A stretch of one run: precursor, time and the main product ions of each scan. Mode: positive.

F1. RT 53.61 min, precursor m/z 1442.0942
576.7911 / 4.8
627.5914 / 8.4
674.5325 / 4.9
692.7120 / 4.3
694.6396 / 4.9
704.5214 / 6.8
706.4987 / 36.0
707.5956 / 75.4
708.7537 / 47.4
718.7505 / 100.0
719.6428 / 36.1
720.8453 / 27.8
721.6511 / 16.0
723.0284 / 5.7
734.4537 / 40.7
735.7195 / 77.0
736.5549 / 10.2
737.5679 / 10.0
749.6052 / 11.5
766.4946 / 6.9
768.5245 / 7.6
890.0203 / 10.1
905.6046 / 6.0
917.7900 / 7.2
919.7251 / 15.7
990.9308 / 4.3
1229.8706 / 4.6
1382.1998 / 5.2

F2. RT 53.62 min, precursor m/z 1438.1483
718.5963 / 80.6
719.6061 / 100.0
720.6058 / 25.5
732.5865 / 13.1
733.6183 / 17.7
734.5918 / 6.0
745.5664 / 2.6
901.6145 / 6.2
902.7275 / 8.6
903.7461 / 2.1
1378.0510 / 3.6
1379.0769 / 3.3

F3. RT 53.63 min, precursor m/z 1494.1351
734.5954 / 100.0
735.6216 / 6.3
748.5793 / 14.5
758.6345 / 3.8
759.8461 / 6.2
760.6286 / 96.1
761.6057 / 3.8
774.6095 / 15.1
917.5840 / 5.7
943.6594 / 6.7
1435.1097 / 6.5

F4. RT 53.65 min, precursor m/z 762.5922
183.9850 / 100.0
184.9785 / 27.2
185.9786 / 10.2

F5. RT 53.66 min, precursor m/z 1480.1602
718.6447 / 88.0
719.6378 / 100.0
720.6464 / 23.0
732.6521 / 9.4
733.6711 / 10.7
734.6517 / 32.2
735.6674 / 26.5
736.6526 / 8.6
744.6979 / 41.2
745.6603 / 47.0
746.6788 / 17.1
748.7087 / 5.3
749.6343 / 7.5
758.6852 / 5.7
759.6464 / 7.7
760.6670 / 51.5
761.6516 / 68.6
762.5894 / 19.6
774.6741 / 9.9
775.6871 / 14.4
776.6617 / 4.0
917.7568 / 3.9
918.7094 / 4.8
943.7469 / 7.7
944.7266 / 11.4
945.7341 / 3.5
1420.1006 / 11.1
1421.1110 / 6.3

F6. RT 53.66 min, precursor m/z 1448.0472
349.1409 / 3.5
361.3546 / 10.4
703.7949 / 8.4
704.6334 / 31.4
705.7834 / 19.6
706.6809 / 33.5
707.3149 / 5.2
718.5832 / 100.0
720.7568 / 5.0
724.6440 / 36.5
725.3124 / 3.8
730.7050 / 38.7
731.5825 / 5.0
732.7577 / 21.2
733.6250 / 6.9
742.5403 / 30.3
743.8551 / 24.4
744.8080 / 58.8
745.6092 / 11.1
756.6235 / 8.3
757.6663 / 5.7
770.5703 / 5.4
774.6290 / 3.9
830.0671 / 9.4
889.7362 / 15.7
899.5260 / 3.5
902.9718 / 3.1
946.8040 / 4.4

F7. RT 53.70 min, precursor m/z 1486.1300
692.6227 / 4.0
718.6041 / 91.1
719.6589 / 3.5
732.6648 / 13.2
742.6307 / 18.7
743.6071 / 3.4
744.6077 / 25.7
756.6298 / 3.6
758.7047 / 2.5
761.7003 / 3.3
762.7767 / 2.4
767.9615 / 5.8
768.6271 / 100.0
769.6525 / 4.6
782.6436 / 17.9
794.7095 / 6.3
901.6550 / 4.5
925.7489 / 2.1
951.7528 / 10.1
1427.0760 / 4.9

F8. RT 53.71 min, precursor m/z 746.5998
184.0155 / 100.0
185.0426 / 22.2
186.0588 / 9.0
386.2755 / 4.9
605.6196 / 5.4
623.5857 / 3.5
703.4915 / 47.5

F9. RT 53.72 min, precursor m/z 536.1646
147.0656 / 4.7
149.0448 / 62.5
167.0554 / 12.7
221.0842 / 13.4
223.0636 / 12.3
225.0424 / 4.0
239.0948 / 6.0
281.0509 / 91.7
299.0615 / 100.0
326.9655 / 7.6
341.0176 / 12.7
344.9764 / 23.9
355.0697 / 2.9
359.0282 / 17.3
415.0367 / 52.1
503.1074 / 3.5

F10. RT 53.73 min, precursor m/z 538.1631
147.0655 / 6.1
149.0447 / 100.0
150.0439 / 13.1
151.0414 / 28.1
167.0554 / 20.1
221.0839 / 18.6
223.0648 / 13.8
225.0573 / 8.2
239.0948 / 5.8
281.0508 / 70.0
282.0512 / 37.6
283.0480 / 82.0
299.0612 / 77.1
300.0620 / 38.9
301.0589 / 93.2
328.9625 / 9.1
341.0193 / 6.2
343.0167 / 13.1
344.9756 / 12.5
345.9765 / 7.5
346.9737 / 29.3
359.0273 / 9.3
360.0276 / 5.8
361.0262 / 20.8
415.0358 / 13.1
416.0367 / 12.4
417.0342 / 88.0
505.1081 / 5.7

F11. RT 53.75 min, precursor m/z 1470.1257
734.5959 / 86.9
735.5641 / 100.0
736.5410 / 28.3
748.6868 / 14.1
749.6773 / 18.6
750.7319 / 3.5
917.5856 / 2.2
918.6055 / 6.8
919.6364 / 3.2
1410.1782 / 2.5
1411.1381 / 3.0

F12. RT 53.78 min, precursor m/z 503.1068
147.0656 / 8.4
149.0448 / 100.0
167.0554 / 15.9
221.0844 / 19.8
239.0949 / 9.0
281.0509 / 55.1
299.0614 / 57.1
326.9655 / 12.8
341.0176 / 10.5
344.9763 / 43.9
359.0285 / 13.8
415.0374 / 18.3

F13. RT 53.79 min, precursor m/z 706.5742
184.1337 / 92.0
185.0982 / 2.7
266.2804 / 100.0
268.2723 / 5.5
420.3575 / 12.7
561.5724 / 4.1
582.5046 / 2.3
583.5737 / 2.9
663.5411 / 8.1

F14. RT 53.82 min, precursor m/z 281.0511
265.0199 / 13.7
266.0199 / 1.8
266.9988 / 3.5
281.0510 / 100.0

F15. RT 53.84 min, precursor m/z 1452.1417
692.5043 / 91.7
693.3654 / 2.1
706.5889 / 12.6
707.6656 / 2.0
718.5880 / 98.4
719.2992 / 8.5
732.9147 / 2.8
734.6911 / 73.3
735.8812 / 2.7
745.8764 / 2.9
746.8862 / 5.1
748.7003 / 21.5
760.7234 / 100.0
761.7206 / 2.2
774.7571 / 13.0
775.4580 / 2.8
790.1195 / 3.2
875.8541 / 6.1
884.3247 / 2.7
899.6962 / 3.3
901.7853 / 8.1
917.8628 / 6.1
943.5880 / 4.4
1305.8903 / 3.3
1393.4071 / 8.7

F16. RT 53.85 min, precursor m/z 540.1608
149.0448 / 73.0
150.0442 / 20.2
151.0416 / 58.8
167.0551 / 13.7
169.0517 / 8.4
223.0786 / 9.1
241.0904 / 7.6
281.0504 / 22.8
282.0519 / 29.0
283.0483 / 92.4
284.0492 / 25.1
285.0453 / 37.8
299.0612 / 28.1
300.0627 / 32.0
301.0589 / 100.0
302.0593 / 35.9
303.0565 / 44.2
330.9604 / 6.2
343.0150 / 8.3
346.9749 / 22.5
347.9722 / 12.1
348.9716 / 19.8
361.0267 / 16.1
363.0246 / 12.5
417.0338 / 22.8
418.0349 / 20.8
419.0327 / 84.7
507.1036 / 6.3

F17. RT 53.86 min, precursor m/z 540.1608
281.0972 / 3.1
283.0728 / 11.5
284.1301 / 3.4
285.1373 / 3.4
506.1204 / 3.0
507.1018 / 30.2
522.0631 / 3.2
523.1498 / 100.0

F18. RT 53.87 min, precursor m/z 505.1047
99.8951 / 4.2
149.0446 / 100.0
150.0442 / 15.6
151.0412 / 27.6
167.0553 / 14.0
169.0509 / 5.2
198.8378 / 5.5
221.0844 / 15.5
222.0854 / 7.0
281.0504 / 28.7
282.0518 / 13.1
283.0480 / 34.8
289.0863 / 5.4
293.7979 / 5.5
299.0615 / 39.5
300.0612 / 13.6
301.0595 / 39.2
305.1333 / 5.6
334.0969 / 6.2
343.0157 / 14.0
344.9745 / 12.8
345.9767 / 9.6
346.9735 / 38.3
361.0285 / 13.3
415.0345 / 8.4
417.0338 / 33.6
445.2606 / 6.2
481.3198 / 5.3

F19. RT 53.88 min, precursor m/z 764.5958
124.9995 / 2.1
184.0731 / 100.0
185.0767 / 44.3
186.0775 / 46.2
187.0811 / 10.4

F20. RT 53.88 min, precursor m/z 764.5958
184.0048 / 100.0
185.0280 / 44.8
185.9992 / 60.7
187.0849 / 10.6
188.0956 / 2.2
499.5012 / 3.3
506.4179 / 3.8
524.5446 / 2.3
525.3169 / 3.1
609.6182 / 2.4
666.5518 / 8.1
667.4988 / 7.4
705.5686 / 21.5
721.4601 / 2.1
736.1708 / 2.9

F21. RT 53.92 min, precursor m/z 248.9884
233.9645 / 1.3
238.9672 / 4.1
248.9884 / 100.0

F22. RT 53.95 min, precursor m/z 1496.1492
734.6260 / 77.7
735.5704 / 76.8
736.7297 / 16.5
748.6266 / 9.1
749.6614 / 12.8
750.6965 / 2.6
760.6135 / 68.0
761.6584 / 100.0
762.6240 / 26.9
774.6637 / 9.1
775.6371 / 14.1
776.7307 / 2.1
917.6672 / 4.0
918.7439 / 4.3
943.7368 / 3.7
944.7935 / 6.8
1436.2678 / 5.1
1437.0975 / 3.0

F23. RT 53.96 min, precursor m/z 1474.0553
361.1326 / 23.0
364.3424 / 46.3
387.3613 / 18.6
390.3510 / 30.2
609.5608 / 17.7
706.6978 / 40.4
707.5641 / 35.1
718.6319 / 12.1
724.5596 / 69.8
725.3652 / 30.9
726.0067 / 15.6
730.7334 / 18.4
731.6538 / 39.8
744.6817 / 58.7
745.6495 / 51.8
750.6679 / 100.0
751.6034 / 85.4
757.7760 / 11.6
759.8507 / 15.5
768.7739 / 48.1
769.6119 / 24.0
770.6842 / 13.9
782.5121 / 15.8
914.1674 / 29.0
946.9745 / 12.9
947.9814 / 23.3
972.6869 / 23.6
973.8892 / 17.4

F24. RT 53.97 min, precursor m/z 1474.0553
95.9372 / 3.6
124.9997 / 6.5
153.9864 / 3.6
176.0821 / 3.9
184.0730 / 100.0
236.7517 / 3.6
325.0666 / 4.1
370.4368 / 3.7
382.9740 / 4.5
390.6660 / 3.8
420.2785 / 3.4
447.3808 / 3.7
515.1760 / 3.6
641.7646 / 3.7
704.3738 / 4.1
742.8143 / 3.4
894.2014 / 4.8
969.8002 / 4.4
1006.2531 / 3.9
1064.1597 / 3.9
1193.5424 / 5.9
1269.1316 / 6.2
1297.5273 / 10.6
1297.8584 / 14.4
1338.2544 / 4.5
1370.0846 / 3.6

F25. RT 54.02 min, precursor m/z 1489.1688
718.7220 / 7.7
719.7479 / 6.5
730.6340 / 68.0
744.5969 / 100.0
745.6027 / 99.2
746.5827 / 24.5
758.5996 / 12.4
759.6024 / 18.6
760.5833 / 87.5
761.4484 / 2.9
770.6675 / 8.6
771.6796 / 11.0
772.6006 / 5.7
774.6903 / 11.2
784.0133 / 2.3
784.6376 / 2.5
913.7078 / 3.1
927.5430 / 5.7
928.7063 / 6.6
943.6366 / 9.5
953.9542 / 2.0
1430.1450 / 4.4
1431.1907 / 10.0

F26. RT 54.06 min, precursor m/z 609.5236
130.0623 / 5.3
133.0913 / 11.9
145.1873 / 7.8
154.1308 / 13.0
201.1422 / 38.7
216.9729 / 8.0
221.2008 / 6.5
247.1083 / 15.5
253.2152 / 18.3
279.2281 / 100.0
281.3530 / 21.4
285.3532 / 23.9
299.2922 / 23.8
305.3121 / 30.4
311.3724 / 14.8
317.2248 / 19.3
331.3600 / 8.9
367.2236 / 10.2
385.3345 / 10.7
393.7487 / 19.2
453.3178 / 21.7
497.4951 / 12.9
517.5893 / 53.5
521.6505 / 6.8
535.8835 / 10.4
551.6735 / 17.2
573.5651 / 9.0
591.6592 / 50.4

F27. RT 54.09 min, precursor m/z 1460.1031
692.5667 / 7.9
702.6760 / 5.6
716.6038 / 33.6
718.7104 / 52.0
735.4558 / 7.2
742.6515 / 19.6
744.6205 / 15.7
756.7012 / 24.0
758.5311 / 9.9
759.5394 / 6.5
760.6278 / 100.0
768.5842 / 15.1
769.4351 / 2.9
770.8986 / 8.8
1306.1692 / 2.9

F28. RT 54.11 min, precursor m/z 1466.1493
613.1564 / 2.7
706.5663 / 100.0
718.5472 / 3.0
720.8936 / 14.0
760.7149 / 54.8
761.7777 / 23.6
762.7428 / 10.7
774.7503 / 34.8
888.9362 / 2.2
943.7494 / 19.3
1079.8691 / 3.1

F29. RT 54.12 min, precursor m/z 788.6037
184.1318 / 100.0
185.0553 / 23.2
186.1362 / 9.1
369.4365 / 3.4
473.2004 / 2.0
476.4701 / 2.3
480.4805 / 2.1
502.2921 / 2.2
504.3377 / 3.4
505.4110 / 5.5
506.3576 / 6.3
523.6550 / 4.5
729.2822 / 6.4
729.9364 / 2.9
745.4666 / 22.0
746.1403 / 2.1

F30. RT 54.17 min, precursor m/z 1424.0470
663.3804 / 10.8
664.1928 / 21.4
704.5824 / 11.8
706.8737 / 35.7
718.7695 / 100.0
724.7396 / 30.0
796.5774 / 5.7
803.8890 / 19.2
887.5361 / 13.2
943.7405 / 31.2
1341.6744 / 11.1

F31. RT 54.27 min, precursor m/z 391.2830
149.0233 / 16.2
293.3033 / 80.5
391.2801 / 100.0

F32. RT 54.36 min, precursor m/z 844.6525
184.0150 / 29.1
266.2554 / 7.1
359.4199 / 8.7
456.3464 / 12.1
462.4637 / 8.3
478.3176 / 28.0
495.4924 / 4.4
504.4949 / 31.6
505.3961 / 16.3
506.2750 / 6.4
562.3624 / 6.2
574.0380 / 2.6
575.5773 / 5.3
577.6698 / 10.7
589.4681 / 4.9
600.6397 / 5.5
639.6727 / 9.3
690.2137 / 11.2
784.5527 / 68.6
785.6024 / 100.0

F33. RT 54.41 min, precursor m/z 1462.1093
692.6833 / 15.9
693.6659 / 2.2
717.8052 / 3.4
718.6927 / 80.3
730.8685 / 5.4
732.6191 / 7.7
742.6953 / 3.1
743.7742 / 21.8
744.6533 / 100.0
745.8444 / 2.1
757.6597 / 8.6
758.7216 / 11.1
768.8013 / 5.8
769.6472 / 16.6
770.7165 / 17.5
803.8536 / 10.9
829.7255 / 2.9
875.5825 / 4.9
884.7289 / 4.8
885.6589 / 4.4
901.8848 / 20.4
927.8726 / 13.5
941.7151 / 5.3
1255.1711 / 2.0
1403.0612 / 4.9

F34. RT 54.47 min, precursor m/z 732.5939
184.1143 / 13.4
280.3171 / 3.2
586.6113 / 2.8
587.6636 / 21.6
607.5383 / 3.4
608.5076 / 30.6
609.5658 / 100.0

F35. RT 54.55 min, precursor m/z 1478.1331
692.5633 / 17.5
706.6318 / 4.8
707.7036 / 2.5
716.6630 / 4.9
717.6244 / 3.6
718.5836 / 100.0
719.5416 / 3.0
732.6410 / 14.1
734.5892 / 8.1
744.7876 / 9.1
760.5983 / 77.8
761.6480 / 5.0
771.7769 / 3.3
774.6726 / 12.4
786.6553 / 20.0
787.7834 / 2.2
800.7122 / 3.8
901.7231 / 3.5
943.6709 / 12.6
969.7880 / 3.7
1419.0922 / 6.7

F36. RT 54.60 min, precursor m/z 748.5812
184.0157 / 15.6
335.2446 / 3.4
452.5534 / 2.1
461.4328 / 9.3
538.5403 / 3.2
566.3082 / 4.1
603.7041 / 4.5
624.6456 / 3.5
625.5735 / 100.0
689.4158 / 7.0

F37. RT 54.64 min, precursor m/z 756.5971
184.0831 / 12.8
221.9483 / 14.8
292.3524 / 3.7
457.4336 / 10.9
492.4404 / 2.0
573.6670 / 8.4
610.7084 / 10.9
611.8146 / 7.8
631.6622 / 26.3
632.6337 / 51.0
633.7228 / 100.0
634.8123 / 8.0
665.1740 / 8.4
697.6617 / 5.7
698.4894 / 4.1
713.6165 / 23.7
756.5901 / 48.8

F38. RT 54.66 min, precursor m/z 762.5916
184.0065 / 100.0
184.9988 / 31.5
185.9970 / 10.6
378.2316 / 14.0
385.2038 / 4.5
577.6072 / 2.1
744.5668 / 2.1

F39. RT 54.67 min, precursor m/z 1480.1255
692.6276 / 29.4
693.6147 / 38.0
694.6424 / 7.0
718.5923 / 88.3
719.6266 / 100.0
720.6125 / 30.4
732.6897 / 10.1
733.7407 / 11.0
734.6553 / 10.7
735.6748 / 5.8
744.7500 / 15.4
745.7410 / 9.3
746.6367 / 8.6
760.6279 / 60.6
761.6470 / 83.4
762.6451 / 31.7
774.5539 / 9.3
775.7289 / 9.8
776.6631 / 7.2
786.6813 / 16.1
787.7469 / 40.5
788.7241 / 6.3
800.6625 / 5.1
801.7395 / 8.0
943.6829 / 5.4
944.6396 / 15.5
1420.0725 / 11.9
1421.2645 / 11.6

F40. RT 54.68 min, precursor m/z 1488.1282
628.5094 / 5.2
692.6908 / 5.8
693.5268 / 3.6
718.4909 / 45.2
719.6022 / 7.9
720.5238 / 3.5
732.7281 / 10.0
733.7305 / 2.3
743.6375 / 4.2
744.6012 / 100.0
745.8296 / 5.5
756.6024 / 5.9
758.7090 / 9.6
768.6462 / 7.7
769.5900 / 4.2
770.6567 / 56.8
772.6983 / 4.9
783.6093 / 2.1
784.5024 / 2.8
795.8077 / 2.6
829.8127 / 2.5
868.5527 / 2.4
915.8921 / 2.5
927.7760 / 8.6
953.7692 / 2.4
1428.0900 / 2.5
1429.0955 / 9.3
1469.7151 / 3.8

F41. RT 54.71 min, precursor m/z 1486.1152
104.9914 / 4.7
184.0732 / 100.0
275.9976 / 5.4
297.7030 / 4.8
308.0653 / 11.2
321.8306 / 5.1
437.3213 / 5.5
499.4166 / 6.0
672.9630 / 6.6
739.1461 / 5.9
767.0321 / 5.1
831.5887 / 5.5
914.7765 / 5.3
973.4048 / 6.0
1014.2122 / 5.6
1052.2441 / 6.4
1090.7830 / 6.2
1093.7723 / 5.5
1190.8197 / 6.7
1298.3744 / 18.2
1403.5342 / 6.7

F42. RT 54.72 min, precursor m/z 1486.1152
627.6014 / 12.4
693.6583 / 42.0
718.6119 / 100.0
719.7683 / 41.6
730.6611 / 4.2
732.6090 / 7.8
734.4102 / 14.8
743.7507 / 21.4
744.7797 / 45.9
745.4352 / 13.9
746.2789 / 7.5
768.7092 / 40.7
769.7706 / 27.3
770.9559 / 10.2
771.7705 / 15.6
783.7009 / 26.2
794.7357 / 7.6
885.6879 / 3.4
899.7496 / 11.7
925.2784 / 13.8
926.6792 / 16.7
951.6429 / 11.9
967.6364 / 17.8
985.1376 / 14.3
1005.8132 / 4.1
1282.0708 / 12.1
1304.2241 / 18.1
1422.1566 / 8.8

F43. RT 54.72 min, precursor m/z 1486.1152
328.8466 / 7.6
578.4532 / 4.6
693.6039 / 6.6
708.5540 / 5.1
717.5833 / 7.9
718.6851 / 100.0
732.7528 / 12.4
742.6587 / 28.6
756.6925 / 41.6
768.6121 / 65.8
771.1263 / 21.2
782.6838 / 21.7
783.8953 / 9.1
784.8110 / 6.9
794.8650 / 32.2
899.7095 / 17.1
953.8097 / 10.1
1077.0292 / 3.5

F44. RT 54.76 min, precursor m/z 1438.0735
92.9494 / 4.2
100.8631 / 4.6
153.0729 / 4.5
184.0728 / 100.0
213.9516 / 5.3
249.9363 / 5.2
358.7909 / 4.9
409.0902 / 4.9
416.8200 / 4.9
427.8093 / 5.4
450.3704 / 5.0
577.5197 / 25.0
578.5187 / 34.1
579.5219 / 11.9
738.4114 / 4.9
804.5496 / 5.5
1263.1029 / 5.9
1298.6406 / 15.0
1403.6864 / 7.1
1425.6437 / 5.2

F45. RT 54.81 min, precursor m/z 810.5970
183.9576 / 13.6
490.3040 / 2.2
605.7208 / 2.1
625.4924 / 2.7
626.5769 / 3.4
627.6624 / 19.3
630.8312 / 4.9
632.5360 / 2.1
648.6747 / 4.0
750.7511 / 11.3
751.5237 / 100.0
752.2919 / 2.4

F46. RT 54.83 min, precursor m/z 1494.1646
706.6611 / 30.2
707.5869 / 22.9
708.6011 / 6.3
720.7519 / 3.0
721.7059 / 3.4
732.6903 / 47.6
733.7050 / 40.8
734.6476 / 89.6
744.6835 / 3.3
745.7018 / 2.6
747.7388 / 11.4
748.7798 / 11.1
760.6429 / 100.0
761.7316 / 26.8
762.6882 / 8.2
774.7640 / 14.9
775.8748 / 6.9
786.5797 / 11.8
787.6802 / 21.2
788.7246 / 14.2
801.8148 / 6.0
819.7046 / 2.6
885.9283 / 2.5
917.8037 / 10.4
943.6995 / 7.2
944.7576 / 8.7
970.8344 / 7.0
1435.2181 / 7.1

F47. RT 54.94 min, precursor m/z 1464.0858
577.6519 / 58.4
578.5730 / 74.7
579.7167 / 25.0
603.5740 / 71.0
604.5820 / 100.0
605.5708 / 43.0
606.5222 / 3.7
703.7045 / 3.2
704.7687 / 3.8
707.0129 / 2.4
718.5370 / 28.1
719.5521 / 51.7
720.6541 / 44.3
732.6091 / 52.0
733.7614 / 4.6
738.7067 / 2.3
744.6356 / 50.8
745.7201 / 65.6
746.6843 / 70.7
760.6622 / 6.8
770.6016 / 2.3
771.8307 / 3.7
772.6543 / 5.2
927.8383 / 2.3
944.5256 / 6.0
1323.1740 / 2.7
1404.1442 / 2.4
1405.0203 / 5.7

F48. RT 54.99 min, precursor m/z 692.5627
131.8247 / 4.9
184.1082 / 100.0
355.9629 / 10.6
379.8683 / 7.6
481.3491 / 8.1
594.4661 / 14.6

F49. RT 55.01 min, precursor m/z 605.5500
135.0870 / 1.1
137.0841 / 1.1
149.0944 / 1.1
151.1192 / 1.1
153.1748 / 0.6
163.0549 / 0.6
165.1636 / 0.7
173.1551 / 0.6
191.2232 / 0.7
247.1526 / 3.9
248.1905 / 1.4
249.2037 / 1.6
265.2210 / 20.3
266.2134 / 7.8
267.1936 / 8.5
303.3447 / 0.5
321.3065 / 4.5
322.2431 / 2.2
323.2949 / 1.2
341.2990 / 1.0
530.4885 / 1.3
531.5396 / 4.6
548.8939 / 0.6
549.5416 / 1.4
605.5547 / 100.0

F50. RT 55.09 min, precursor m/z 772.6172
183.9997 / 100.0
184.9675 / 27.2
186.0189 / 3.4
386.1606 / 3.1
480.4875 / 2.0
504.4272 / 2.3
603.6661 / 3.0
631.6079 / 4.3
632.6456 / 2.9
649.5656 / 5.8
712.6825 / 2.1
713.4271 / 5.4
729.4569 / 42.6
754.6848 / 2.0
766.7981 / 3.5

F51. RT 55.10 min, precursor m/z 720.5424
184.0995 / 100.0
399.2094 / 26.6
579.7703 / 30.5
627.6471 / 14.7
675.6324 / 19.8

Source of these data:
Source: Homo sapiens
MS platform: LTQ Orbitrap Velos
Preparation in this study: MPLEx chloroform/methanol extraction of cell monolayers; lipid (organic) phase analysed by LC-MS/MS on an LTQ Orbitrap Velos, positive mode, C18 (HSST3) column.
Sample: material: cultured lung cells, lipid extract; strain: Calu-3; method: lipidomics LC-MS/MS, positive mode, C18 column, LTQ Orbitrap Velos; time: 36 h; treatment: mock infection; extract: MPLEx chloroform/methanol, organic phase (lipids)
Project: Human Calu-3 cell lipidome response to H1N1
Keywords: omics, lipidomics, H7N9
MassIVE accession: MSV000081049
